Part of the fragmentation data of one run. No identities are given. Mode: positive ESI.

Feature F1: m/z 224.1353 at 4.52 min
53.0404: 0.03 | 58.0672: 0.15 | 60.0828: 0.10 | 77.0409: 0.03 | 79.0566: 0.24 | 91.0569: 0.19 | 93.0727: 0.69 | 95.0520: 0.04 | 103.0576: 0.03 | 105.0480: 0.04 | 113.9672: 0.04 | 119.0529: 0.09 | 121.0684: 0.22 | 141.9628: 0.03 | 155.9791: 0.04 | 159.9741: 0.04 | 165.0598: 0.34 | 224.1349: 1.00

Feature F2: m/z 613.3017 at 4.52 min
81.0725: 0.14 | 95.0880: 0.11 | 105.0728: 0.09 | 119.0890: 0.15 | 126.0257: 0.67 | 157.1061: 0.12 | 159.1215: 0.20 | 183.1215: 0.09 | 185.1385: 0.10 | 199.1533: 0.11 | 209.1382: 0.19 | 227.1501: 0.14 | 319.2511: 0.22 | 337.2628: 0.31 | 462.2805: 1.00 | 480.2930: 0.58 | 498.3041: 0.45 | 516.3110: 0.15

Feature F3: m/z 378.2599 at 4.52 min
55.0561: 0.12 | 67.0563: 0.12 | 79.0566: 0.12 | 81.0724: 0.11 | 97.0679: 0.13 | 107.0520: 0.11 | 120.0844: 0.25 | 135.0480: 0.22 | 147.0486: 1.00 | 153.0954: 0.13 | 163.0440: 0.77 | 181.0552: 0.44 | 189.0604: 0.36 | 191.0403: 0.23 | 207.0706: 0.10 | 255.0732: 0.11 | 299.1007: 0.13 | 307.2000: 0.11

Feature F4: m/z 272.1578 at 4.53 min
81.0724: 0.11 | 109.0680: 0.13 | 111.0474: 1.00 | 121.1048: 0.14 | 123.1205: 0.21 | 139.1158: 0.10 | 149.1006: 0.04 | 167.1117: 0.42 | 173.1011: 0.05 | 191.1129: 0.06 | 209.1234: 0.15 | 212.1129: 0.07 | 219.1082: 0.05 | 237.1198: 0.07 | 255.1302: 0.45

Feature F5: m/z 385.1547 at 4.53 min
96.0837: 0.05 | 120.0843: 0.06 | 121.0922: 0.04 | 124.0795: 0.24 | 138.0956: 0.08 | 180.1073: 1.00 | 303.1794: 0.40

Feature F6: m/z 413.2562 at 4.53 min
55.0562: 0.07 | 83.0880: 0.10 | 107.0524: 0.28 | 108.0841: 0.05 | 122.1002: 0.88 | 164.1123: 0.11 | 182.1232: 1.00 | 247.1875: 0.23 | 288.1691: 0.04 | 289.2005: 0.08 | 307.2108: 0.95 | 413.2556: 0.20

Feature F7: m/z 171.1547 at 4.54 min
55.0562: 0.27 | 69.0722: 0.07 | 72.0465: 0.88 | 81.0722: 0.04 | 83.0878: 0.31 | 89.0736: 0.75 | 89.9425: 0.10 | 93.0727: 0.12 | 100.1149: 0.04 | 107.0889: 0.09 | 107.9537: 0.06 | 111.0475: 0.04 | 111.0839: 0.26 | 125.1000: 0.17 | 130.9705: 0.11 | 148.9815: 0.21 | 153.0961: 0.11 | 171.1543: 1.00

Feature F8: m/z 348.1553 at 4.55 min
107.0525: 0.09 | 136.0661: 0.04 | 207.0866: 0.06 | 221.1029: 0.16 | 225.0979: 0.15 | 249.0986: 0.22 | 267.1096: 0.42 | 277.0937: 0.04 | 285.1205: 0.04 | 295.1053: 1.00 | 313.1158: 0.18

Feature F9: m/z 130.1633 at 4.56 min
57.0719: 0.09 | 74.0259: 0.15 | 74.0986: 0.10 | 78.0009: 0.03 | 84.0470: 0.03 | 84.0833: 0.07 | 85.0670: 0.03 | 87.0067: 0.18 | 88.1147: 0.50 | 89.9423: 0.02 | 96.0122: 0.02 | 113.9672: 0.05 | 130.1630: 1.00

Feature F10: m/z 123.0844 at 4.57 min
55.0198: 0.02 | 55.0561: 0.02 | 65.0407: 0.02 | 65.0719: 0.01 | 66.9862: 0.01 | 67.0564: 0.16 | 81.0722: 0.05 | 95.0518: 0.07 | 95.0884: 0.05 | 123.0842: 1.00

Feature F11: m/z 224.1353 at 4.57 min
58.0671: 0.14 | 60.0829: 0.09 | 79.0566: 0.23 | 91.0570: 0.17 | 93.0727: 0.71 | 95.0521: 0.04 | 113.9675: 0.04 | 119.0527: 0.09 | 121.0685: 0.22 | 141.9631: 0.03 | 155.9794: 0.03 | 159.9738: 0.03 | 165.0597: 0.36 | 200.9785: 0.03 | 224.1348: 1.00

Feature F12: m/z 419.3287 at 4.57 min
57.0719: 0.57 | 65.0408: 0.04 | 71.0877: 0.90 | 85.1038: 0.48 | 121.0325: 0.05 | 127.1518: 0.08 | 149.0279: 1.00

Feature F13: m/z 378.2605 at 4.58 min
67.0563: 0.33 | 79.0565: 0.23 | 81.0724: 0.26 | 95.0886: 0.25 | 97.0678: 0.27 | 107.0525: 0.20 | 109.1045: 0.16 | 123.0840: 0.18 | 135.0484: 0.23 | 147.0484: 1.00 | 153.0957: 0.18 | 163.0438: 0.65 | 181.0549: 0.47 | 189.0603: 0.36 | 191.0398: 0.21 | 289.1887: 0.26 | 307.2001: 0.19 | 325.2091: 0.19

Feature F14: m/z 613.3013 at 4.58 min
81.0723: 0.13 | 86.0989: 0.14 | 105.0731: 0.09 | 126.0259: 0.74 | 145.1060: 0.19 | 157.1068: 0.10 | 159.1220: 0.10 | 185.1370: 0.11 | 199.1537: 0.11 | 208.0684: 0.10 | 209.1386: 0.20 | 227.1504: 0.11 | 319.2514: 0.18 | 337.2628: 0.39 | 462.2807: 1.00 | 480.2909: 0.52 | 498.3046: 0.35 | 516.3127: 0.20

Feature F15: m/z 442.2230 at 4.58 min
81.0725: 0.06 | 91.0569: 0.07 | 102.0945: 0.05 | 107.0526: 0.04 | 119.0531: 0.11 | 147.0486: 1.00 | 289.1892: 0.08 | 307.1981: 0.05 | 309.1061: 0.16

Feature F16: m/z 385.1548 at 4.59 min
120.0844: 0.06 | 124.0796: 0.26 | 138.0956: 0.08 | 180.1074: 1.00 | 303.1795: 0.35

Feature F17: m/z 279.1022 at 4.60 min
81.0726: 0.03 | 91.1082: 0.02 | 95.0886: 0.02 | 102.8587: 0.02 | 149.0279: 0.55 | 173.0567: 0.06 | 201.0524: 0.30 | 219.0637: 0.37 | 279.1018: 1.00

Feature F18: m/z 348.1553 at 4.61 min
107.0524: 0.10 | 136.0659: 0.10 | 207.0866: 0.06 | 221.1030: 0.15 | 225.0978: 0.13 | 249.0985: 0.25 | 267.1097: 0.41 | 277.0950: 0.07 | 295.1054: 1.00 | 313.1166: 0.18

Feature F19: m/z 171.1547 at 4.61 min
55.0562: 0.49 | 69.0721: 0.11 | 72.0466: 1.00 | 79.0566: 0.08 | 81.0724: 0.06 | 83.0881: 0.35 | 89.0737: 0.88 | 89.9427: 0.12 | 93.0728: 0.11 | 97.1042: 0.12 | 107.0887: 0.13 | 107.9540: 0.06 | 111.0837: 0.24 | 125.1001: 0.17 | 125.9651: 0.05 | 130.9704: 0.11 | 148.9817: 0.17 | 171.1543: 1.00

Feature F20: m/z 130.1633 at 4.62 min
57.0718: 0.08 | 71.9314: 0.02 | 74.0259: 0.13 | 74.0987: 0.10 | 78.0011: 0.05 | 84.0472: 0.03 | 84.0833: 0.06 | 85.0674: 0.03 | 86.0992: 0.03 | 87.0067: 0.24 | 88.1148: 0.50 | 96.0123: 0.03 | 107.9539: 0.03 | 113.9670: 0.06 | 130.1631: 1.00

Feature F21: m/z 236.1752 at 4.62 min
56.0515: 0.37 | 57.0551: 0.05 | 86.0991: 0.23 | 87.1024: 0.11 | 104.0739: 1.00 | 105.0762: 0.19 | 133.1083: 0.11 | 135.0883: 0.10 | 149.9053: 0.06 | 171.1257: 0.14 | 187.9957: 0.05 | 236.1745: 0.44

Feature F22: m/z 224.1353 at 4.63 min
58.0672: 0.12 | 59.0511: 0.07 | 60.0828: 0.09 | 71.0514: 0.29 | 73.0671: 0.19 | 79.0567: 0.23 | 91.0570: 0.18 | 93.0728: 0.72 | 95.0522: 0.05 | 99.0472: 0.11 | 108.0146: 0.04 | 119.0528: 0.09 | 121.0686: 0.23 | 126.0259: 0.35 | 164.0426: 0.05 | 165.0598: 0.37 | 206.0545: 0.06 | 224.1351: 1.00

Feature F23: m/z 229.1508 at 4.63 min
67.0564: 0.17 | 69.0721: 0.08 | 79.0567: 0.10 | 81.0724: 0.41 | 91.0571: 0.20 | 93.0728: 0.09 | 97.0679: 0.10 | 105.0732: 0.24 | 107.0889: 0.08 | 119.0894: 0.25 | 121.1050: 0.14 | 123.1207: 0.22 | 147.1215: 0.76 | 157.1062: 0.19 | 165.1327: 0.34 | 175.1172: 0.20 | 193.1285: 0.10 | 229.1505: 1.00

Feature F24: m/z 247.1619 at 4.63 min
67.0564: 0.12 | 79.0566: 0.06 | 81.0724: 0.30 | 91.0570: 0.14 | 93.0728: 0.07 | 97.0678: 0.08 | 105.0731: 0.19 | 109.0682: 0.07 | 119.0893: 0.20 | 121.1050: 0.10 | 123.1207: 0.14 | 133.1054: 0.07 | 147.1214: 0.58 | 157.1060: 0.13 | 165.1324: 0.23 | 175.1171: 0.17 | 193.1283: 0.13 | 229.1504: 1.00

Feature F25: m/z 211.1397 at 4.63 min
55.0198: 0.18 | 67.0564: 0.36 | 69.0720: 0.18 | 79.0566: 0.24 | 81.0723: 0.81 | 91.0571: 0.41 | 93.0727: 0.20 | 95.0886: 0.15 | 97.0678: 0.21 | 105.0731: 0.44 | 107.0889: 0.17 | 119.0893: 0.47 | 121.1049: 0.19 | 123.1206: 0.33 | 147.1213: 1.00 | 157.1060: 0.29 | 165.1326: 0.28 | 175.1172: 0.27

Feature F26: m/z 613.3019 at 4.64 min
81.0724: 0.11 | 93.0727: 0.11 | 126.0257: 0.63 | 145.1055: 0.13 | 159.1214: 0.14 | 171.1221: 0.13 | 185.1377: 0.14 | 199.1537: 0.10 | 208.0703: 0.12 | 209.1387: 0.28 | 213.1695: 0.13 | 227.1505: 0.23 | 319.2513: 0.13 | 337.2630: 0.38 | 462.2816: 1.00 | 480.2915: 0.70 | 498.3018: 0.42 | 516.3148: 0.16

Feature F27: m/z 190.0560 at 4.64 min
116.0531: 0.14 | 144.0488: 0.17 | 162.0599: 1.00 | 190.0557: 0.62

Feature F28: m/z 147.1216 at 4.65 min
64.9294: 0.19 | 67.0567: 0.06 | 81.0720: 0.07 | 84.0834: 0.10 | 91.0570: 0.79 | 105.0732: 0.71 | 119.0527: 0.52 | 119.0893: 0.80 | 123.9682: 0.45 | 143.1904: 0.08 | 147.1213: 1.00

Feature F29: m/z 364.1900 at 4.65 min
67.0563: 0.23 | 79.0567: 0.40 | 81.0723: 0.31 | 91.0571: 0.19 | 93.0726: 0.20 | 95.0883: 0.31 | 97.0678: 0.34 | 99.0835: 0.29 | 109.0680: 0.20 | 113.0633: 0.20 | 119.0892: 0.23 | 123.0841: 0.22 | 126.0257: 0.68 | 175.1528: 0.25 | 193.1644: 0.70 | 220.0703: 0.20 | 221.1603: 1.00 | 346.1783: 0.33

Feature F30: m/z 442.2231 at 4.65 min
81.0725: 0.05 | 91.0572: 0.05 | 97.1041: 0.04 | 107.0526: 0.05 | 119.0528: 0.13 | 147.0485: 1.00 | 165.0596: 0.07 | 289.1892: 0.07 | 307.2000: 0.08 | 309.1049: 0.16

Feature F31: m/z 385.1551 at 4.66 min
120.0846: 0.06 | 124.0795: 0.25 | 138.0957: 0.07 | 180.1073: 1.00 | 303.1794: 0.35

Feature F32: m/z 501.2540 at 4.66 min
107.0525: 0.18 | 136.0798: 0.14 | 154.0909: 0.05 | 212.1127: 0.05 | 226.1297: 0.05 | 254.1258: 0.06 | 260.1357: 0.04 | 272.1361: 1.00 | 366.1797: 0.18 | 395.2089: 0.05 | 501.2545: 0.13

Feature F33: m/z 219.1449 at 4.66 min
91.0571: 0.04 | 107.0527: 0.08 | 121.0684: 0.19 | 121.1052: 0.04 | 131.0901: 0.04 | 135.0479: 0.12 | 135.0845: 0.04 | 149.0640: 0.17 | 149.1005: 0.11 | 159.0859: 0.05 | 163.0803: 0.11 | 164.0882: 0.31 | 177.0964: 1.00 | 191.1122: 0.06 | 219.1447: 0.72

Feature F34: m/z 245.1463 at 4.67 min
67.0563: 0.15 | 69.0721: 0.21 | 79.0566: 0.30 | 81.0723: 0.19 | 91.0569: 0.18 | 93.0726: 0.35 | 95.0885: 0.12 | 105.0731: 0.08 | 107.0889: 0.12 | 119.0891: 0.11 | 121.1049: 0.67 | 135.1205: 0.18 | 139.1159: 0.29 | 145.1059: 0.16 | 163.1165: 0.24 | 181.1277: 0.13 | 227.1338: 0.24 | 245.1457: 1.00

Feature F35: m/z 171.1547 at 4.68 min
55.0562: 0.40 | 69.0722: 0.07 | 72.0466: 0.97 | 79.0566: 0.07 | 83.0881: 0.42 | 89.0737: 0.94 | 89.9427: 0.13 | 91.0568: 0.05 | 93.0727: 0.13 | 97.1042: 0.07 | 107.0888: 0.10 | 107.9535: 0.06 | 111.0837: 0.21 | 125.0997: 0.17 | 130.9704: 0.11 | 148.9818: 0.20 | 153.0963: 0.06 | 171.1543: 1.00

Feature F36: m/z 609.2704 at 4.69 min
95.0882: 0.05 | 119.0888: 0.07 | 126.0258: 0.22 | 131.0897: 0.05 | 174.1348: 0.04 | 182.8919: 0.04 | 194.1151: 0.05 | 199.1541: 0.05 | 209.1390: 1.00 | 227.1495: 0.04 | 244.8905: 0.04 | 315.2207: 0.05 | 333.2316: 0.15 | 351.2417: 0.08 | 466.2478: 0.05 | 476.2591: 0.37 | 494.2696: 0.33 | 512.2827: 0.38

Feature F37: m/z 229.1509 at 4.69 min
67.0564: 0.15 | 79.0567: 0.09 | 81.0724: 0.37 | 91.0570: 0.16 | 95.0883: 0.08 | 97.0678: 0.09 | 105.0732: 0.22 | 107.0889: 0.08 | 109.0681: 0.09 | 119.0893: 0.19 | 121.1050: 0.12 | 123.1206: 0.18 | 147.1213: 0.68 | 157.1060: 0.15 | 165.1325: 0.29 | 175.1172: 0.17 | 193.1283: 0.08 | 229.1504: 1.00

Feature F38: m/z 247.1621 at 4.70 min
67.0564: 0.11 | 69.0721: 0.06 | 79.0566: 0.07 | 81.0724: 0.26 | 91.0571: 0.13 | 93.0728: 0.06 | 97.0678: 0.07 | 105.0732: 0.15 | 107.0888: 0.05 | 119.0893: 0.16 | 121.1050: 0.08 | 123.1206: 0.12 | 147.1213: 0.51 | 157.1061: 0.14 | 165.1325: 0.21 | 175.1172: 0.14 | 193.1283: 0.13 | 229.1504: 1.00

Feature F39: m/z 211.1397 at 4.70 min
67.0563: 0.32 | 69.0720: 0.17 | 79.0565: 0.23 | 81.0723: 0.80 | 91.0570: 0.44 | 93.0727: 0.16 | 97.0679: 0.17 | 105.0731: 0.44 | 109.0680: 0.17 | 119.0892: 0.44 | 121.1050: 0.23 | 123.1205: 0.31 | 133.1055: 0.18 | 147.1213: 1.00 | 157.1060: 0.30 | 165.1326: 0.24 | 175.1169: 0.27 | 193.1281: 0.20

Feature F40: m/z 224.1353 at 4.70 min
58.0671: 0.16 | 60.0828: 0.11 | 71.0514: 0.10 | 73.0670: 0.16 | 77.0407: 0.03 | 79.0566: 0.21 | 91.0570: 0.20 | 93.0728: 0.71 | 95.0520: 0.05 | 99.0471: 0.05 | 105.0481: 0.03 | 113.9667: 0.04 | 119.0526: 0.10 | 121.0685: 0.25 | 126.0259: 0.18 | 165.0598: 0.39 | 200.9782: 0.04 | 224.1349: 1.00

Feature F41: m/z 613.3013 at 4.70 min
105.0732: 0.15 | 126.0259: 0.73 | 143.0900: 0.10 | 145.1059: 0.12 | 157.1062: 0.11 | 159.1219: 0.12 | 199.1538: 0.16 | 208.0709: 0.14 | 209.1391: 0.21 | 213.1706: 0.10 | 227.1502: 0.19 | 227.1867: 0.10 | 319.2508: 0.14 | 337.2643: 0.22 | 462.2816: 1.00 | 480.2927: 0.55 | 498.3033: 0.43 | 516.3117: 0.17

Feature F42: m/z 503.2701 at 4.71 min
107.0524: 0.23 | 138.0956: 0.24 | 154.0910: 0.05 | 254.1253: 0.06 | 260.1358: 0.06 | 272.1362: 1.00 | 366.1808: 0.19 | 503.2694: 0.11

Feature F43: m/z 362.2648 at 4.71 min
55.0562: 0.33 | 67.0564: 0.56 | 69.0721: 0.33 | 79.0565: 0.44 | 81.0723: 1.00 | 91.0571: 0.33 | 93.0728: 0.49 | 95.0885: 0.40 | 105.0731: 0.32 | 107.0889: 0.51 | 109.1047: 0.32 | 119.0893: 0.35 | 121.1050: 0.39 | 137.1004: 0.69 | 173.1225: 0.47 | 273.1929: 0.33 | 291.2037: 0.82 | 309.2155: 0.88

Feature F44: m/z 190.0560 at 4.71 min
116.0529: 0.11 | 144.0489: 0.17 | 162.0600: 1.00 | 190.0558: 0.61

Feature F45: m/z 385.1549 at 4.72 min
120.0844: 0.06 | 121.0925: 0.04 | 124.0795: 0.26 | 138.0957: 0.08 | 162.0963: 0.04 | 180.1074: 1.00 | 303.1797: 0.41

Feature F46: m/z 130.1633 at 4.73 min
57.0719: 0.08 | 74.0259: 0.09 | 74.0986: 0.11 | 78.0011: 0.04 | 84.0834: 0.04 | 85.0673: 0.04 | 86.0991: 0.02 | 87.0067: 0.19 | 88.1148: 0.51 | 89.9425: 0.03 | 113.9672: 0.03 | 130.1631: 1.00

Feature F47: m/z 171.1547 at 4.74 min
55.0562: 0.24 | 69.0721: 0.07 | 72.0466: 1.00 | 79.0568: 0.05 | 83.0881: 0.36 | 89.0736: 0.89 | 89.9428: 0.09 | 93.0726: 0.11 | 100.1154: 0.07 | 107.0890: 0.09 | 111.0839: 0.22 | 113.0631: 0.04 | 125.0997: 0.13 | 130.9705: 0.11 | 148.9813: 0.18 | 171.1545: 0.98

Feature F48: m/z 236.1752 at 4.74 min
56.0514: 0.29 | 81.0493: 0.05 | 86.0990: 0.22 | 87.1026: 0.13 | 104.0739: 1.00 | 105.0765: 0.14 | 107.0557: 0.08 | 133.1084: 0.19 | 135.0870: 0.08 | 171.1255: 0.07 | 236.1734: 0.48

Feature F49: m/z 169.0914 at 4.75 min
69.0356: 0.06 | 79.0567: 0.16 | 81.0724: 0.59 | 95.0882: 0.06 | 109.0682: 1.00 | 111.0473: 0.20 | 123.0844: 0.43 | 123.1214: 0.04 | 127.0793: 0.09 | 144.0081: 0.04 | 151.0432: 0.09 | 169.0912: 0.11

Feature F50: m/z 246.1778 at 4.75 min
81.0724: 0.36 | 85.0674: 0.10 | 107.0888: 0.26 | 109.0682: 1.00 | 111.0475: 0.10 | 123.0843: 0.21 | 123.1204: 0.29 | 125.1001: 0.11 | 135.0845: 0.35 | 147.1217: 0.10 | 165.1324: 0.13 | 169.0910: 0.69 | 175.1176: 0.11 | 183.1438: 0.18 | 193.1284: 0.47 | 211.1395: 0.30 | 229.1143: 0.15 | 229.1494: 0.21

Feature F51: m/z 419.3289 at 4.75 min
57.0719: 0.45 | 67.0565: 0.04 | 71.0877: 1.00 | 81.0722: 0.07 | 85.1038: 0.49 | 97.0680: 0.06 | 127.1519: 0.08 | 149.0280: 0.81 | 353.4359: 0.05

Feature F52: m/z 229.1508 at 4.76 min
55.0562: 0.11 | 57.0354: 0.20 | 59.0512: 0.11 | 67.0564: 1.00 | 81.0724: 0.37 | 91.0568: 0.12 | 107.0889: 0.12 | 109.0682: 0.56 | 109.1046: 0.90 | 119.0891: 0.17 | 123.0842: 0.13 | 123.1205: 0.15 | 135.0844: 0.13 | 147.1211: 0.16 | 165.1324: 0.10 | 169.0910: 0.19 | 173.1227: 0.25 | 229.1504: 0.64

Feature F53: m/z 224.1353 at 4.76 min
58.0671: 0.13 | 60.0828: 0.09 | 71.0513: 0.13 | 79.0567: 0.22 | 91.0569: 0.19 | 93.0728: 0.64 | 95.0520: 0.05 | 99.0470: 0.05 | 105.0479: 0.03 | 113.9674: 0.04 | 119.0529: 0.08 | 121.0686: 0.24 | 126.0259: 0.16 | 155.9796: 0.03 | 164.0426: 0.03 | 165.0596: 0.36 | 206.0550: 0.04 | 224.1350: 1.00

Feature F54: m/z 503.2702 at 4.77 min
107.0524: 0.25 | 138.0956: 0.25 | 154.0910: 0.08 | 212.1133: 0.04 | 254.1251: 0.06 | 260.1358: 0.07 | 272.1362: 1.00 | 366.1808: 0.27 | 503.2693: 0.11

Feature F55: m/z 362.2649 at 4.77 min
67.0564: 0.55 | 69.0720: 0.53 | 79.0566: 0.51 | 81.0724: 1.00 | 91.0571: 0.35 | 93.0727: 0.49 | 95.0521: 0.37 | 95.0884: 0.37 | 97.0678: 0.59 | 107.0886: 0.35 | 109.0682: 0.33 | 119.0893: 0.38 | 121.1050: 0.42 | 137.1003: 0.46 | 173.1225: 0.38 | 273.1927: 0.34 | 291.2042: 0.99 | 309.2150: 0.85

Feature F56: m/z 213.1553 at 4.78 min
55.0562: 0.56 | 67.0564: 0.33 | 71.0513: 0.47 | 79.0566: 0.18 | 81.0724: 0.38 | 83.0881: 0.35 | 88.0785: 0.15 | 93.0728: 0.40 | 95.0885: 0.15 | 97.0679: 0.65 | 97.1043: 0.46 | 107.0889: 0.32 | 121.1055: 0.22 | 125.1002: 0.23 | 131.0895: 0.16 | 149.1004: 0.24 | 195.1439: 0.37 | 213.1547: 1.00

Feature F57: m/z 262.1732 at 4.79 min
57.0355: 0.34 | 67.0564: 0.05 | 71.0513: 0.06 | 81.0724: 0.10 | 99.0835: 0.73 | 106.0683: 0.13 | 107.0889: 0.07 | 109.0681: 0.09 | 109.1044: 0.07 | 113.0632: 0.49 | 125.0997: 0.06 | 127.0793: 1.00 | 167.1115: 0.06 | 169.0916: 0.09 | 181.1282: 0.06 | 185.1235: 0.12 | 209.1241: 0.08 | 227.1348: 0.14

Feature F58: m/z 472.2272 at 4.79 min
79.0566: 0.09 | 94.0681: 0.10 | 107.0524: 1.00 | 136.0798: 0.06 | 154.0909: 0.18 | 186.0964: 0.05 | 198.0971: 0.05 | 200.1133: 0.11 | 258.1199: 0.16 | 260.1359: 0.24 | 306.1575: 0.06 | 364.1669: 0.05 | 366.1807: 0.36 | 472.2261: 0.53

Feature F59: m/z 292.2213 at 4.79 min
67.0564: 0.37 | 69.0721: 0.24 | 71.0514: 0.58 | 79.0565: 0.29 | 81.0722: 0.29 | 87.0467: 0.41 | 93.0727: 0.30 | 95.0520: 0.22 | 95.0884: 0.38 | 97.0677: 0.23 | 99.0471: 1.00 | 111.0838: 0.52 | 115.0427: 0.26 | 117.0583: 0.49 | 123.0841: 0.31 | 139.0798: 0.58 | 221.1597: 0.50 | 239.1714: 0.40

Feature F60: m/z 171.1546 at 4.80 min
55.0562: 0.31 | 69.0720: 0.08 | 72.0466: 0.96 | 83.0837: 0.06 | 83.0880: 0.35 | 89.0736: 0.97 | 89.9427: 0.11 | 93.0727: 0.10 | 97.0679: 0.04 | 100.1152: 0.04 | 107.0890: 0.08 | 107.9540: 0.04 | 111.0838: 0.19 | 125.1002: 0.12 | 130.9706: 0.12 | 148.9813: 0.22 | 153.0957: 0.06 | 171.1544: 1.00

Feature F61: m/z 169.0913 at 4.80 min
74.9164: 0.05 | 79.0566: 0.11 | 81.0723: 0.53 | 95.0885: 0.11 | 105.0731: 0.05 | 109.0683: 1.00 | 109.1047: 0.08 | 111.0475: 0.20 | 123.0842: 0.59 | 127.0793: 0.08 | 151.1160: 0.05 | 169.0910: 0.08

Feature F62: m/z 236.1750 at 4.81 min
56.0515: 0.39 | 86.0990: 0.24 | 87.1023: 0.08 | 104.0738: 1.00 | 105.0762: 0.15 | 107.0554: 0.05 | 127.0823: 0.05 | 133.1083: 0.16 | 135.0878: 0.08 | 151.9684: 0.05 | 171.1250: 0.15 | 236.1737: 0.44

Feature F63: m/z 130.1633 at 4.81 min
57.0718: 0.07 | 71.9316: 0.02 | 74.0259: 0.08 | 74.0987: 0.10 | 78.0012: 0.02 | 84.0833: 0.05 | 85.0676: 0.02 | 86.0991: 0.02 | 87.0067: 0.18 | 88.1148: 0.47 | 113.9672: 0.03 | 130.1631: 1.00

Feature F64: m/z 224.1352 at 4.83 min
58.0672: 0.17 | 60.0828: 0.08 | 71.0514: 0.06 | 79.0567: 0.22 | 91.0571: 0.18 | 93.0728: 0.79 | 113.9672: 0.05 | 119.0530: 0.08 | 121.0686: 0.24 | 126.0257: 0.05 | 165.0599: 0.41 | 224.1350: 1.00

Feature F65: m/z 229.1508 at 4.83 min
55.0562: 0.13 | 57.0355: 0.22 | 67.0564: 0.88 | 81.0724: 0.39 | 83.0880: 0.19 | 95.0884: 0.12 | 107.0891: 0.25 | 109.0683: 0.61 | 109.1046: 1.00 | 123.0842: 0.17 | 123.1207: 0.17 | 135.0845: 0.27 | 147.1213: 0.19 | 169.0909: 0.22 | 173.1227: 0.21 | 193.1279: 0.17 | 211.1388: 0.11 | 229.1505: 0.62

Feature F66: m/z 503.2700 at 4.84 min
107.0524: 0.33 | 138.0956: 0.34 | 154.0910: 0.09 | 200.1129: 0.04 | 212.1134: 0.05 | 254.1250: 0.06 | 260.1359: 0.09 | 272.1361: 1.00 | 366.1807: 0.35 | 503.2697: 0.12

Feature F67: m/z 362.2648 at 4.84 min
55.0561: 0.34 | 67.0564: 0.49 | 69.0721: 0.35 | 79.0566: 0.45 | 81.0723: 0.70 | 91.0569: 0.28 | 93.0727: 0.37 | 95.0886: 0.38 | 97.0677: 0.48 | 105.0732: 0.27 | 107.0888: 0.36 | 121.1048: 0.32 | 123.0841: 0.25 | 137.1002: 0.39 | 173.1223: 0.35 | 273.1933: 0.25 | 291.2043: 1.00 | 309.2152: 0.78

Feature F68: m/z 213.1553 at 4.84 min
55.0562: 0.31 | 67.0564: 0.32 | 71.0513: 0.37 | 79.0564: 0.19 | 81.0724: 0.34 | 83.0880: 0.28 | 88.0785: 0.23 | 91.0570: 0.53 | 93.0728: 0.21 | 97.0677: 0.57 | 97.1042: 0.27 | 107.0888: 0.22 | 109.1047: 0.19 | 119.0527: 1.00 | 125.0999: 0.24 | 149.1010: 0.20 | 195.1442: 0.34 | 213.1541: 0.61

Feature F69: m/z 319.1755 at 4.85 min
106.0684: 0.12 | 124.0796: 0.07 | 132.0849: 0.06 | 134.0640: 0.13 | 135.0722: 0.07 | 148.0802: 1.00 | 166.0913: 0.81 | 176.0760: 0.07 | 194.0872: 0.38 | 273.1680: 0.25 | 291.1796: 0.05 | 301.1635: 0.19 | 319.1729: 0.06

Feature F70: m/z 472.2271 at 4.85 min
79.0566: 0.07 | 94.0680: 0.08 | 95.0519: 0.04 | 107.0524: 1.00 | 154.0910: 0.19 | 186.0969: 0.07 | 198.0978: 0.07 | 200.1129: 0.11 | 258.1202: 0.18 | 260.1359: 0.21 | 292.1416: 0.04 | 306.1575: 0.06 | 365.1725: 0.05 | 366.1809: 0.32 | 472.2261: 0.50

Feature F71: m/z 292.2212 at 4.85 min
67.0563: 0.15 | 69.0721: 0.17 | 71.0513: 0.47 | 79.0566: 0.11 | 81.0725: 0.20 | 83.0880: 0.10 | 87.0467: 0.32 | 93.0727: 0.16 | 95.0884: 0.20 | 97.0678: 0.12 | 99.0471: 1.00 | 111.0836: 0.10 | 115.0424: 0.20 | 117.0583: 0.50 | 123.0842: 0.23 | 139.0796: 0.10 | 221.1603: 0.31 | 239.1714: 0.28

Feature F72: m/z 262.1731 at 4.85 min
57.0354: 0.15 | 67.0563: 0.21 | 81.0723: 0.11 | 93.0725: 0.12 | 99.0833: 0.31 | 107.0885: 0.10 | 109.1046: 0.09 | 111.0476: 0.41 | 111.0839: 0.14 | 113.0633: 0.18 | 121.1046: 0.14 | 127.0794: 0.35 | 153.1321: 0.21 | 163.1169: 0.31 | 181.1275: 0.34 | 191.1126: 0.32 | 209.1246: 0.29 | 227.1348: 1.00

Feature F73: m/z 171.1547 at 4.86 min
55.0563: 0.28 | 69.0717: 0.04 | 72.0466: 0.96 | 83.0880: 0.28 | 89.0736: 0.91 | 89.9425: 0.12 | 93.0728: 0.06 | 100.1150: 0.08 | 107.0887: 0.06 | 111.0473: 0.05 | 111.0840: 0.13 | 125.1001: 0.11 | 130.9704: 0.07 | 148.9815: 0.15 | 171.1545: 1.00

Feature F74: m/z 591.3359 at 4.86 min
136.0799: 0.18 | 164.0756: 0.16 | 180.1075: 0.05 | 211.1293: 0.08 | 225.1453: 0.07 | 343.1753: 1.00 | 466.2480: 0.07 | 467.2543: 0.04 | 591.3347: 0.32

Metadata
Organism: Mus musculus
Mass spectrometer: Q Exactive
Study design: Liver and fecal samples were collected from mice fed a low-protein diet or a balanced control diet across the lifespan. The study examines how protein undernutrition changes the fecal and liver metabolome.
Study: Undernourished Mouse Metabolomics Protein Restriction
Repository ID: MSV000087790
